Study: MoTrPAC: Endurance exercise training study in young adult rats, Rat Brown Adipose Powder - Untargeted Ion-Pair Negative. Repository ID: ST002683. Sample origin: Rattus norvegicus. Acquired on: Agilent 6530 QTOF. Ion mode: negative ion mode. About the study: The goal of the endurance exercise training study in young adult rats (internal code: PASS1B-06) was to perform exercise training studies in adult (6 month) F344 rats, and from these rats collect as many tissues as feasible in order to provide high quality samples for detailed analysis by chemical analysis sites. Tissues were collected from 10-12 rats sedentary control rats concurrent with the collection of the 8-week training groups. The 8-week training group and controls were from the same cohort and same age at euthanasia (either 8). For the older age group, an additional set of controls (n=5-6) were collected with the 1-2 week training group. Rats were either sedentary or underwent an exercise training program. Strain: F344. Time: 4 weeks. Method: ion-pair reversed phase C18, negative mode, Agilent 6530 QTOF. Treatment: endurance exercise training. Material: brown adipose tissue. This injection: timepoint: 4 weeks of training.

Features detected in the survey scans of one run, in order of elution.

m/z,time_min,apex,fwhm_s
750.072,14.91,5.1e3,11
843.313,14.91,3.2e3,10
452.194,14.91,2.9e3,4
928.291,14.91,2.7e3,10
972.372,14.93,1.1e4,5
714.299,14.93,8.5e3,5
850.470,14.93,6.9e3,4
892.518,14.93,6.2e3,4
706.283,14.93,5.9e3,5
673.358,14.93,5.7e3,10
694.234,14.93,5.5e3,4
594.303,14.93,4.7e3,4
435.212,14.93,4.4e3,4
436.252,14.93,3.8e3,5
1026.322,14.93,3.7e3,7
779.212,14.93,3.6e3,4
652.381,14.93,3.4e3,8
506.349,14.93,3.4e3,5
799.276,14.93,3.1e3,5
758.335,14.93,3.0e3,10
872.452,14.93,2.5e3,8
639.411,14.93,2.5e3,8
592.393,14.93,2.5e3,9
791.259,14.93,2.3e3,3
811.515,14.95,7.4e3,4
1002.322,14.95,6.8e3,7
557.291,14.95,4.4e3,4
833.496,14.95,3.3e3,7
567.329,14.95,3.1e3,4
205.083,14.95,3.0e3,5
1025.562,14.95,2.9e3,4
884.252,14.95,2.8e3,5
161.093,14.95,2.8e3,6
670.233,14.96,1.2e4,5
775.276,14.96,1.1e4,5
483.273,14.96,9.3e3,5
482.349,14.96,8.7e3,6
755.211,14.96,6.8e3,5
485.324,14.96,5.6e3,5
986.608,14.96,5.3e3,4
